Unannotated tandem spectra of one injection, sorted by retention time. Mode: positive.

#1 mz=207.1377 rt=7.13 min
mz	rel. int. (%)
93.0698	16
105.0697	16
107.0853	30
109.0647	20
109.1010	62
119.0854	28
121.1010	24
123.0802	27
123.1166	13
133.1010	15
147.0802	26
147.1166	56
149.0958	23
151.0751	71
161.0959	12
161.1323	27
165.0907	11
165.1272	66
171.1165	12
179.1427	23
189.1270	65
207.1375	100

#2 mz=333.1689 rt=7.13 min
mz	rel. int. (%)
105.0698	13
107.0854	13
119.0854	17
135.0438	100
135.0797	13
143.0856	12
145.1008	17
157.1008	16
159.1169	14
171.1163	15
173.0959	13
199.1111	13
213.1268	16
227.1422	16
255.1366	14
269.1535	25
273.1485	14
287.1638	27
297.1473	16
315.1586	35
315.1954	15
333.1683	77

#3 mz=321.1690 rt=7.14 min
mz	rel. int. (%)
107.0855	27
109.0645	24
119.0854	31
123.0804	25
135.0804	27
145.1008	33
157.1008	29
159.0802	25
159.1167	33
161.0957	28
171.1166	31
173.0956	25
173.1324	24
187.1116	31
215.1071	24
243.1374	35
257.1535	40
261.1469	37
275.1637	39
285.1481	35
303.1584	73
321.1688	100

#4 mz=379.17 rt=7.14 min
mz	rel. int. (%)
107.0854	30
109.0646	31
119.0854	27
145.1012	28
157.1011	28
161.0959	25
171.1170	26
173.0960	26
213.1272	24
241.1222	27
255.1378	35
273.1484	28
283.1328	26
301.1425	40
315.1584	33
319.1536	33
333.1696	32
343.1573	24
347.1493	28
361.1617	47
361.2052	25
379.1736	100

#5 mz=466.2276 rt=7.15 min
mz	rel. int. (%)
87.0440	60
105.0545	12
109.0646	1
119.0854	1
126.1275	1
141.1637	1
145.1010	1
155.0701	100
173.0806	34
191.0911	16
241.1064	10
259.1170	30
277.1276	15
345.1539	7
363.1641	5
413.1967	1
431.2137	2
447.3458	4

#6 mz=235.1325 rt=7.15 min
mz	rel. int. (%)
103.0540	13
105.0695	9
118.0411	11
119.0852	10
131.0489	20
133.1008	10
145.0281	19
147.0798	10
147.1164	11
151.0751	12
159.0435	10
161.0957	12
175.0751	11
175.1114	17
176.0464	80
177.0907	39
179.0699	100
189.1268	15
191.0697	28
193.1216	9
217.1218	13
235.1320	85

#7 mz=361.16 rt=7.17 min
mz	rel. int. (%)
81.0698	15
93.0695	14
105.0697	13
107.0853	17
109.0646	14
119.0853	13
145.1006	18
157.1007	13
171.1163	13
227.1415	13
229.1790	17
237.1263	14
255.1382	19
269.1532	15
283.1324	15
297.1480	22
301.1434	17
315.1581	25
329.1402	14
343.1534	35
343.1906	23
361.1630	100

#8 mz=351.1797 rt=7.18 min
mz	rel. int. (%)
93.0698	33
119.0855	32
121.1011	31
135.0802	34
145.1010	33
157.1008	34
159.1163	40
161.0959	38
171.1167	36
173.0961	31
199.1111	32
217.1217	34
227.1073	31
255.1371	36
259.1325	33
273.1479	51
287.1633	55
301.1426	32
305.1740	45
315.1579	56
333.1689	66
351.1786	100

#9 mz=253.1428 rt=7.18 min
mz	rel. int. (%)
105.0698	13
107.0854	15
109.0646	12
119.0854	16
133.1010	17
137.0595	19
138.0674	13
139.0752	15
147.0802	13
147.1167	13
161.0959	20
175.1113	22
179.0703	15
179.1065	26
193.0855	23
193.1220	28
195.1012	19
197.0804	14
207.1376	22
221.1171	33
235.1324	32
253.1426	100

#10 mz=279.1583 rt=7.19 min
mz	rel. int. (%)
107.0855	22
109.0648	22
119.0855	27
131.0856	21
133.1009	23
145.1009	26
149.0234	24
149.0957	21
159.0804	33
159.1166	30
173.0958	28
173.1324	33
177.0906	21
187.1115	33
201.0907	24
201.1270	32
215.1428	25
219.1012	35
219.1372	37
233.1530	39
261.1482	60
279.1584	100

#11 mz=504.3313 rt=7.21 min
mz	rel. int. (%)
81.0334	2
81.0699	3
82.0651	2
91.0540	3
93.0698	5
95.0489	2
105.0700	2
107.0854	2
109.0648	3
110.0963	91
119.0856	2
133.1011	2
135.0802	2
145.1008	2
150.1277	2
151.0752	2
430.3309	8
447.3466	2
468.3107	2
476.3344	2
486.3208	30
504.3316	100

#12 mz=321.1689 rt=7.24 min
mz	rel. int. (%)
83.0492	24
105.0698	23
107.0852	27
109.0646	27
119.0854	22
123.0805	23
135.0804	23
157.1011	26
159.1165	22
173.0958	27
175.1112	23
187.1116	26
215.1066	23
215.1428	23
243.1377	42
257.1534	42
261.1483	44
275.1637	38
285.1478	28
303.1584	73
303.1953	25
321.1686	100

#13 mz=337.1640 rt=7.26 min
mz	rel. int. (%)
107.0854	32
133.1009	30
135.0801	34
145.1008	30
151.0751	37
171.1167	31
175.1114	30
199.1114	29
203.1065	28
213.1277	32
217.1225	29
231.1379	47
235.1323	62
245.1168	29
245.1535	29
259.1328	39
273.1487	38
291.1587	32
301.1427	40
319.1534	67
319.1902	34
337.1628	100

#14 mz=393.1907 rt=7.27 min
mz	rel. int. (%)
93.0698	31
95.0854	29
105.0698	27
107.0854	24
109.0646	29
119.0857	28
121.1012	27
157.1014	26
171.1162	26
185.1326	30
199.1118	25
213.1273	26
255.1371	30
269.1533	34
297.1476	26
311.1633	27
315.1586	28
343.1546	25
357.1688	32
361.1678	26
375.1783	42
393.1893	100

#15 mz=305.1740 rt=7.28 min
mz	rel. int. (%)
109.0647	21
145.1010	18
151.0752	16
157.1010	16
159.1168	19
171.1166	16
173.0959	90
185.0956	16
185.1324	17
199.1111	17
201.1273	22
203.1068	16
227.1430	24
229.1212	15
241.1590	16
245.1530	44
259.1686	27
263.1642	20
269.1533	20
287.1280	17
287.1638	61
305.1740	100

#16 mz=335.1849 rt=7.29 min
mz	rel. int. (%)
105.0698	27
107.0854	27
119.0856	34
133.1010	30
145.1012	35
157.1010	26
159.1170	32
161.0959	27
171.1166	35
173.0959	31
197.1324	28
215.1066	33
229.1224	31
243.1380	33
257.1530	43
271.1689	39
289.1437	27
289.1791	33
299.1635	38
317.1377	32
317.1749	65
335.1845	100

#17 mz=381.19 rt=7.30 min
mz	rel. int. (%)
107.0855	51
119.0855	55
123.0804	50
133.1012	52
135.0801	56
145.1009	49
149.0957	45
159.1167	44
173.0959	48
215.1065	44
257.1532	45
271.1323	44
285.1479	49
299.1634	47
303.1593	46
317.1744	51
331.1540	52
345.1692	60
346.1712	56
363.1804	71
364.1816	46
381.1894	100

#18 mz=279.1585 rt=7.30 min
mz	rel. int. (%)
93.0698	30
107.0854	33
119.0853	31
131.0855	31
133.1009	31
145.1012	36
149.0960	30
159.0801	44
159.1168	45
173.0959	38
173.1324	38
177.0906	31
187.1114	41
201.0902	37
201.1273	34
215.1431	32
219.1013	47
219.1374	50
233.1532	36
247.1323	31
261.1470	73
279.1593	100

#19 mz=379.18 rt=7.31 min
mz	rel. int. (%)
85.0648	100
109.0647	56
119.0854	62
157.1015	56
169.0857	73
170.0889	52
173.0959	58
199.1116	59
213.1268	54
227.1072	63
241.1227	51
255.1373	62
269.1533	59
295.1736	70
301.1432	81
315.1586	68
333.1692	58
343.1586	51
343.1862	56
347.1497	61
361.1629	86
361.2016	59

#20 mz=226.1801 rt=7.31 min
mz	rel. int. (%)
79.0543	5
81.0699	25
83.0855	23
93.0697	12
95.0854	23
97.0647	6
97.1011	15
100.0756	5
107.0854	19
109.1012	5
111.0804	6
121.1010	16
124.1119	8
135.1167	5
138.1276	5
163.1479	36
173.1322	9
180.1744	75
181.1584	12
198.1850	10
208.1695	9
226.1799	100

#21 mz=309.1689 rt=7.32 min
mz	rel. int. (%)
107.0855	41
119.0854	45
121.1010	42
122.0599	62
123.0634	42
133.1011	47
155.1060	46
157.1011	41
161.0959	45
175.1113	44
189.0909	56
189.1268	41
193.0855	55
203.1068	52
217.1223	43
231.1013	66
231.1382	50
245.1534	46
263.1638	44
277.1428	62
291.1588	71
309.1681	100

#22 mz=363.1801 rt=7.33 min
mz	rel. int. (%)
105.0699	20
107.0855	23
119.0856	25
135.0805	20
145.1012	22
157.1011	22
171.1165	25
173.0959	23
187.1117	20
197.1323	20
243.1373	21
257.1532	30
267.1375	20
271.1673	20
285.1482	35
299.1636	43
303.1587	25
317.1745	29
327.1583	32
331.1545	21
345.1690	61
363.1792	100

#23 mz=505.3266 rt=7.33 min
mz	rel. int. (%)
95.0855	2
98.0965	4
107.0855	2
135.0805	2
159.0804	2
161.0963	2
177.0907	4
187.0751	1
208.1697	2
230.1897	3
248.2003	4
265.2277	2
330.2296	3
365.2434	2
371.2711	2
389.2802	6
425.3157	5
443.3271	2
451.2948	3
469.3059	35
487.3163	100
505.3272	78

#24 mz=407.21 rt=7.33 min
mz	rel. int. (%)
81.0700	31
93.0698	32
95.0493	33
95.0854	31
105.0698	51
107.0852	28
109.0648	32
119.0857	35
123.0804	40
131.0853	30
133.1009	31
135.0799	32
145.1012	35
157.1012	28
159.0803	27
159.1167	29
161.0959	34
297.1465	29
343.1907	31
371.1853	36
389.1975	45
407.2070	100

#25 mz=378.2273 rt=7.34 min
mz	rel. int. (%)
85.0648	43
93.0698	5
95.0854	8
107.0855	7
119.0854	5
123.0801	5
151.0753	5
169.0859	48
171.1168	5
232.1696	6
271.1692	5
276.1588	31
294.1695	53
297.1465	5
315.1579	15
325.1426	6
343.1534	18
343.1910	12
360.1817	6
361.1643	28
361.2020	7
378.2280	100

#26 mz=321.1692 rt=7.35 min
mz	rel. int. (%)
83.0492	42
107.0854	46
109.0647	29
119.0853	32
125.0960	38
133.1010	25
141.0908	25
145.1008	25
157.1009	26
159.1168	31
173.0959	30
173.1318	24
201.0907	25
215.1429	28
243.1372	47
257.1536	42
261.1482	45
275.1638	49
285.1481	37
303.1584	72
303.1953	25
321.1686	100

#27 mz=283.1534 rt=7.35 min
mz	rel. int. (%)
107.0852	41
109.0647	89
119.0854	38
135.0805	44
145.1010	44
149.0958	45
163.0749	42
163.1116	50
173.0955	38
177.0907	48
187.1116	38
191.0700	56
191.1064	80
205.1221	100
209.1163	94
223.0956	44
223.1319	81
233.1171	53
237.1470	39
251.1267	90
265.1426	92
283.1512	60

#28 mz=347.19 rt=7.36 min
mz	rel. int. (%)
81.0699	32
93.0697	34
107.0853	39
119.0855	38
133.1010	34
143.0852	33
157.1009	51
159.1169	37
169.1012	32
171.1168	41
173.0960	34
187.1119	32
195.1170	33
227.1419	35
241.1215	34
255.1366	35
269.1537	44
283.1686	56
287.1634	35
301.1786	68
311.1634	43
329.1741	100

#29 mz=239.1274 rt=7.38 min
mz	rel. int. (%)
83.0855	36
93.0697	22
95.0853	20
105.0697	20
107.0854	37
109.1011	41
111.0802	27
119.0854	39
133.1010	34
137.0959	23
151.0750	23
151.1114	33
161.0958	57
165.0910	31
179.0708	20
179.1063	100
181.0857	27
193.1220	19
197.1167	28
207.1013	58
221.1167	31
239.1267	54

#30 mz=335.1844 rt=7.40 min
mz	rel. int. (%)
95.0853	27
109.0648	30
119.0853	30
121.1010	29
145.1008	28
151.0751	27
159.1165	27
173.0961	30
187.1115	30
215.1422	26
229.1219	27
243.1371	44
257.1163	32
257.1526	35
271.1685	38
289.1428	28
289.1790	33
299.1635	34
303.1584	27
317.1373	35
317.1742	64
335.1841	100
